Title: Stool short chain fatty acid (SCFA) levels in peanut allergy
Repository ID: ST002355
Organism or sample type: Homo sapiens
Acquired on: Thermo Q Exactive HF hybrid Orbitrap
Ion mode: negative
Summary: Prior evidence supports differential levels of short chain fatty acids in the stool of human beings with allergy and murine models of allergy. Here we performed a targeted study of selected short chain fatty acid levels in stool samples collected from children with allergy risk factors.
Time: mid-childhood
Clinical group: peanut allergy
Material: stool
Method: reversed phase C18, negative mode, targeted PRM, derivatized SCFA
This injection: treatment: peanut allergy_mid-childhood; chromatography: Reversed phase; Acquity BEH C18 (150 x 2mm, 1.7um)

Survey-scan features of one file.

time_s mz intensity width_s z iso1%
488 215.9258 8.6e3 2 - -
488 212.0194 8.0e3 3 - -
488 350.9231 7.1e3 2 - -
488 236.1035 1.3e4 2 - -
488 244.8874 1.0e4 2 - -
488 290.9027 9.1e3 2 - -
488 179.9016 8.1e3 3 - -
488 355.1218 6.5e3 3 - -
488 433.8364 6.2e3 2 - -
488 218.9339 1.3e4 3 - -
488 283.9131 1.2e4 3 - -
488 224.9210 1.1e4 3 - -
488 181.9366 9.6e3 3 - -
488 210.9495 9.0e3 2 - -
488 265.1086 2.4e4 2 - -
488 196.9429 1.4e4 5 - -
488 325.9059 1.3e4 5 - -
488 215.0918 9.7e3 3 - -
489 371.0322 2.2e4 5 - -
489 361.9975 2.0e4 5 - -
489 290.8730 1.9e4 4 - -
489 402.8983 1.8e4 1 - -
489 356.9235 1.5e4 3 - -
489 385.9385 1.4e4 2 - -
489 364.8772 1.2e4 4 - -
489 199.0968 1.5e4 6 - -
489 463.8954 1.5e4 3 - -
489 459.1571 1.2e4 2 - -
490 395.0193 1.8e4 6 - -
490 257.9132 2.6e4 5 - -
490 301.1227 2.4e4 4 - -
490 246.9359 2.3e4 5 - -
490 371.1530 2.0e4 6 - -
490 325.9926 1.8e4 5 - -
490 263.1565 1.7e4 3 - -
490 224.5302 1.6e4 2 - -
490 469.9125 1.6e4 4 - -
490 182.9763 2.5e4 4 - -
490 401.0267 2.3e4 4 - -
490 339.1266 1.7e4 7 - -
490 208.9321 1.6e4 17 - -
490 313.1228 1.4e4 5 - -
491 325.0031 2.8e4 4 - -
491 248.8995 2.6e4 5 - -
491 265.0855 2.1e4 2 - -
491 330.8987 1.9e4 6 - -
491 196.9460 1.8e4 6 - -
491 162.9113 1.7e4 7 - -
491 297.1159 1.5e4 3 - -
491 263.0050 2.6e4 4 - -
491 199.0578 2.6e4 2 - -
491 401.9249 2.6e4 11 - -
491 208.0719 2.1e4 78 - -
491 174.9140 2.1e4 5 - -
491 181.9365 1.3e4 5 - -
491 343.9055 2.5e4 53 - -
491 367.0101 1.5e4 3 - -
491 355.1944 1.4e4 30 - -
492 160.9142 1.7e4 7 - -
492 471.0872 1.6e4 3 - -
492 226.9173 2.7e4 33 - -
492 443.8648 1.7e4 69 - -
492 297.9003 1.6e4 32 - -
492 196.9428 1.5e4 2 - -
492 199.0967 1.5e4 12 - -
492 175.9676 1.3e4 59 - -
492 282.9359 1.3e4 8 - -
493 434.9976 2.5e4 3 - -
493 432.8644 1.3e4 3 - -
493 362.8742 1.7e4 17 - -
493 187.9334 1.5e4 59 - -
493 176.8830 1.4e4 63 - -
493 250.9642 1.4e4 35 - -
493 364.8773 1.4e4 63 - -
493 403.8779 1.1e4 10 - -
493 210.9827 9.8e3 2 - -
493 199.9388 1.2e4 3 - -
493 215.9258 1.0e4 2 - -
493 360.8574 9.5e3 12 - -
493 156.9146 9.3e3 11 - -
493 198.0784 9.0e3 20 - -
493 212.9103 6.9e3 2 - -
493 352.8531 2.5e4 78 - -
493 320.9762 1.9e4 2 - -
493 318.9785 1.9e4 3 - -
493 309.8791 1.5e4 43 - -
493 165.0181 1.5e4 56 - -
493 168.0291 1.2e4 16 - -
493 286.9694 9.3e3 28 - -
493 389.8912 7.8e3 2 - -
493 254.9051 6.3e3 5 - -
494 385.9384 1.0e4 28 - -
494 150.9456 1.2e4 64 - -
494 250.1444 1.1e4 9 - -
494 386.8618 6.8e3 4 - -
494 174.9961 1.8e4 6 - -
494 299.1318 1.4e4 9 - -
494 312.9349 9.1e3 26 - -
494 244.9389 8.0e3 2 - -
494 190.8874 7.2e3 3 - -
494 387.8757 6.7e3 9 - -
495 317.8917 1.4e4 36 - -
495 358.8605 1.3e4 33 - -
495 225.9149 6.7e3 2 - -
495 224.8823 1.1e4 60 - -
495 319.8886 7.4e3 25 - -
495 247.8896 6.9e3 4 - -
495 313.8801 6.8e3 8 - -
495 295.0794 6.7e3 8 - -
495 321.1914 6.6e3 12 - -
495 241.8819 1.4e4 60 - -
495 445.1110 6.7e3 2 - -
496 233.9463 8.3e3 27 - -
496 187.0602 7.1e3 11 - -
496 214.1067 1.1e4 17 - -
496 257.0650 1.7e4 8 - -
496 213.0219 1.2e4 60 - -
496 324.8818 1.1e4 61 - -
496 391.0442 1.1e4 11 - -
496 188.9321 6.8e3 3 - -
496 218.9696 8.3e3 33 - -
496 369.1373 8.0e3 46 - -
496 411.8930 7.8e3 5 - -
497 337.8885 7.1e3 2 - -
497 324.0600 6.5e3 5 - -
497 245.1753 6.3e3 4 - -
497 365.8884 9.4e3 5 - -
497 312.8846 7.0e3 3 - -
497 296.1475 6.6e3 4 - -
497 268.8680 6.0e3 2 - -
497 273.9180 1.0e4 59 - -
497 299.0260 9.4e3 2 - -
498 393.0813 1.7e4 3 - -
498 174.9139 1.6e4 6 - -
498 247.9231 1.5e4 61 - -
498 335.0931 8.1e3 5 - -
498 385.0272 6.5e3 5 - -
498 265.9101 6.2e3 4 - -
498 190.9463 1.2e4 58 - -
498 242.8742 9.6e3 8 - -
498 314.1145 8.6e3 7 - -
498 313.0279 8.1e3 10 - -
498 259.9089 6.7e3 4 - -
498 225.9150 6.4e3 10 - -
498 190.9036 1.2e4 40 - -
498 280.0935 1.2e4 4 - -
498 263.8890 8.7e3 57 - -
498 218.9573 6.6e3 4 - -
499 371.1165 7.6e3 13 - -
499 160.8408 8.7e3 41 - -
499 184.8949 7.4e3 2 - -
499 162.0185 7.3e3 5 - -
499 429.8590 1.3e4 60 - -
499 283.0853 9.6e3 59 - -
499 344.1250 6.3e3 5 - -
500 341.1059 1.8e4 17 - -
500 197.0809 9.5e3 33 - -
500 271.1548 7.1e3 7 - -
500 438.8734 1.1e4 10 - -
500 316.9055 1.2e4 22 - -
500 215.1281 7.8e3 14 - -
500 177.9045 7.5e3 7 - -
500 212.0193 7.1e3 28 - -
500 312.8846 6.8e3 13 - -
500 207.0654 1.4e4 11 - -
500 325.9006 1.0e4 59 - -
501 261.0586 2.0e4 5 - -
501 218.9336 8.9e3 60 - -
501 412.1490 7.6e3 2 - -
501 310.8617 6.1e3 9 - -
501 174.9960 1.6e4 11 - -
501 292.9085 1.3e4 25 - -
501 384.8840 1.0e4 22 - -
501 237.8970 7.3e3 13 - -
501 183.0264 6.7e3 23 - -
501 187.8726 8.9e3 57 - -
501 389.8912 7.9e3 55 - -
501 198.9218 7.8e3 5 - -
501 245.1024 6.3e3 11 - -
502 257.1390 1.9e4 7 - -
502 385.1323 6.8e3 25 - -
502 349.9369 2.5e4 59 - -
502 160.9142 1.5e4 13 - -
502 222.9055 7.7e3 22 - -
502 183.9135 6.9e3 6 - -
502 227.0530 6.8e3 8 - -
503 379.1929 9.0e3 2 - -
503 175.0601 6.5e3 24 - -
504 284.8857 6.0e3 6 - -
504 385.9754 1.5e4 3 - -
504 409.1298 8.7e3 6 - -
504 351.9005 7.0e3 31 - -
504 259.1546 1.6e4 5 - -
504 425.1248 1.5e4 19 - -
504 322.1595 6.5e3 2 - -
504 210.9491 7.1e3 22 - -
505 170.8321 7.4e3 16 - -
505 352.9117 6.2e3 6 - -
505 325.1110 1.6e4 9 - -
505 425.1612 7.4e3 9 - -
506 417.1162 1.8e4 2 - -
506 244.8875 7.4e3 59 - -
506 282.9493 7.0e3 10 - -
506 165.9295 6.8e3 5 - -
506 219.8619 6.1e3 10 - -
506 166.0134 6.0e3 3 - -
506 271.1184 7.8e3 15 - -
506 464.8779 7.0e3 12 - -
506 267.8475 1.3e4 60 - -
506 238.0463 1.1e4 6 - -
506 295.8813 7.7e3 33 - -
506 216.8979 6.9e3 41 - -
506 401.1166 6.0e3 4 - -
506 345.1702 8.5e3 6 - -
506 203.0554 7.3e3 7 - -
507 353.1423 2.3e4 5 - -
507 243.1595 1.1e4 12 - -
507 169.0495 6.7e3 20 - -
507 411.8542 6.7e3 10 - -
507 314.1145 6.5e3 3 - -
507 209.8330 1.8e4 58 - -
507 180.9288 1.0e4 18 - -
507 235.8607 8.4e3 38 - -
507 391.1758 7.6e3 7 - -
507 398.8860 7.2e3 27 - -
507 361.8718 2.7e4 61 - -
507 174.9136 1.7e4 12 - -
507 459.8839 6.4e3 4 - -
507 237.9554 6.1e3 5 - -
507 345.8636 6.1e3 6 - -
508 291.8833 1.2e4 61 - -
508 234.1574 7.1e3 26 - -
508 247.8896 6.5e3 12 - -
508 217.1074 6.3e3 7 - -
508 331.9319 1.9e4 63 - -
508 293.8844 1.8e4 61 - -
508 306.0727 1.7e4 3 - -
508 450.1665 1.2e4 2 - -
508 346.1039 8.8e3 2 - -
508 390.9010 8.5e3 52 - -
508 363.0942 7.9e3 2 - -
508 213.0372 6.3e3 1 - -
508 330.1458 6.2e3 10 - -
508 433.8362 6.2e3 4 - -
508 300.0985 1.3e4 3 - -
508 160.9142 1.1e4 5 - -
508 242.8745 1.1e4 6 - -
508 479.1327 9.5e3 10 - -
508 356.1615 9.3e3 20 - -
508 299.1318 8.5e3 6 - -
508 229.0711 8.2e3 16 - -
508 426.8477 7.7e3 38 - -
508 430.9277 6.7e3 20 - -
508 259.9089 6.5e3 11 - -
508 236.9785 6.4e3 4 - -
508 162.0185 9.1e3 16 - -
508 163.9402 7.0e3 12 - -
509 337.8886 7.0e3 29 - -
509 156.0654 6.2e3 5 - -
510 169.8326 9.0e3 24 - -
510 153.8674 7.9e3 24 - -
510 265.9101 7.7e3 30 - -
510 277.9138 7.1e3 6 - -
510 186.9383 7.0e3 28 - -
510 295.0794 6.3e3 14 - -
510 165.9295 6.2e3 3 - -
510 325.8617 9.7e3 60 - -
510 174.9972 1.1e4 1 - -
510 393.8933 6.9e3 11 - -
510 313.8801 6.3e3 7 - -
510 255.1234 2.0e4 13 - -
510 352.9117 7.7e3 42 - -
510 197.9222 6.9e3 17 - -
510 266.9941 6.1e3 7 - -
511 331.1547 1.4e4 6 - -
511 185.0421 6.4e3 21 - -
511 373.1686 8.5e3 12 - -
511 377.8665 6.8e3 42 - -
512 366.1433 7.7e3 53 - -
513 309.8696 6.8e3 7 - -
513 209.9205 6.1e3 6 - -
513 170.8321 7.6e3 40 - -
514 297.1162 2.7e4 7 1 20
515 241.8915 2.5e4 76 - -
515 200.1283 6.8e3 5 - -
515 299.0953 1.4e4 7 - -
515 307.8899 1.1e4 60 - -
515 174.0010 8.1e3 56 - -
515 312.8846 6.2e3 6 - -
516 430.8599 9.7e3 59 - -
516 225.9150 6.6e3 13 - -
516 197.9222 6.4e3 18 - -
516 459.8839 6.3e3 7 - -
516 227.0530 6.0e3 8 - -
516 159.9807 8.6e3 59 - -
516 247.8896 6.8e3 7 - -
517 385.8793 1.1e4 60 - -
517 165.9295 6.8e3 7 - -
517 320.8706 6.5e3 6 - -
517 167.8356 1.0e4 56 - -
517 371.1166 8.8e3 12 - -
517 266.9941 6.3e3 4 - -
518 365.8884 1.0e4 41 - -
518 294.9846 9.6e3 58 - -
518 154.9893 7.2e3 26 - -
518 290.0392 6.4e3 2 - -
518 274.9599 6.0e3 6 - -
518 215.0090 2.2e4 1 - -
518 353.1423 2.0e4 9 - -
518 174.9139 1.7e4 9 - -
518 180.9285 9.5e3 20 - -
518 237.8970 6.8e3 14 - -
518 198.9217 6.4e3 18 - -
518 212.9100 6.2e3 4 - -
518 433.8702 1.8e4 61 - -
518 265.8895 1.8e4 61 - -
518 341.0550 1.1e4 15 - -
518 409.0425 6.9e3 8 - -
519 423.0822 1.3e4 3 - -
519 269.0558 1.3e4 13 - -
519 160.9142 1.2e4 8 - -
519 261.8919 9.4e3 58 - -
519 309.8696 6.3e3 9 - -
519 447.2207 1.8e4 13 - -
519 450.1011 1.5e4 2 - -
519 322.8863 1.4e4 61 - -
519 249.9341 7.8e3 15 - -
519 415.0596 7.7e3 4 - -
519 346.1362 7.3e3 2 - -
519 373.1553 7.2e3 2 - -
519 299.1318 7.2e3 5 - -
520 153.8673 6.0e3 2 - -
520 209.0117 6.1e3 8 - -
520 167.1066 2.3e4 14 - -
520 247.0737 1.7e4 15 - -
520 269.1391 8.6e3 14 - -
520 337.0434 6.7e3 12 - -
520 342.8723 6.6e3 3 - -
520 168.9478 6.0e3 7 - -
520 160.9142 1.4e4 34 - -
520 339.9079 1.1e4 57 - -
521 347.0719 2.1e4 15 - -
521 223.9014 1.0e4 60 - -
521 187.9408 6.8e3 22 - -
521 488.8280 6.0e3 3 - -
521 343.1386 6.9e3 5 - -
521 241.1318 6.7e3 3 - -
521 414.1561 1.4e4 2 - -
521 397.1297 9.2e3 6 - -
521 242.8744 1.1e4 21 - -
521 309.8560 6.5e3 6 - -
522 255.8215 1.2e4 59 - -
522 244.9848 7.3e3 20 - -
522 283.1005 1.1e4 10 - -
522 244.8970 6.7e3 12 - -
522 198.0784 6.5e3 7 - -
522 393.8932 6.4e3 1 - -
522 299.1485 1.8e4 62 - -
522 165.8932 1.2e4 45 - -
522 342.1457 1.6e4 9 - -
522 439.1403 9.7e3 12 - -
522 327.9734 8.1e3 27 - -
523 174.9958 1.7e4 17 - -
523 249.9044 1.4e4 58 - -
523 235.9898 8.7e3 44 - -
523 174.9151 7.8e3 2 - -
523 396.8814 7.4e3 18 - -
523 268.8680 6.9e3 18 - -
523 185.0421 6.8e3 10 - -
523 180.9301 6.6e3 2 - -
523 183.0264 6.1e3 3 - -
523 409.1298 9.8e3 9 - -
523 200.1283 6.9e3 6 - -
523 245.1025 6.8e3 9 - -
523 350.9233 6.1e3 3 - -
523 301.9178 1.5e4 49 - -
523 310.8617 7.5e3 15 - -
523 187.0602 6.9e3 15 - -
523 415.0595 6.8e3 4 - -
524 162.0185 7.5e3 11 - -
524 329.1600 6.8e3 5 - -
524 373.1498 1.7e4 8 - -
525 361.2017 7.5e3 2 - -
525 259.9089 6.4e3 21 - -
525 233.9462 6.4e3 7 - -
525 210.9491 6.3e3 8 - -
525 234.1575 6.1e3 20 - -
525 169.8326 6.9e3 10 - -
525 212.0192 6.8e3 3 - -
525 227.0530 6.1e3 4 - -
525 171.1016 9.5e3 43 - -
526 464.8779 6.8e3 29 - -
526 215.9258 6.1e3 7 - -
526 341.1599 1.0e4 7 - -
526 222.9055 6.5e3 13 - -
526 390.8739 9.6e3 60 - -
526 287.9053 6.4e3 6 - -
526 339.1629 1.7e4 36 - -
527 425.1612 2.0e4 8 - -
527 213.1124 1.1e4 9 - -
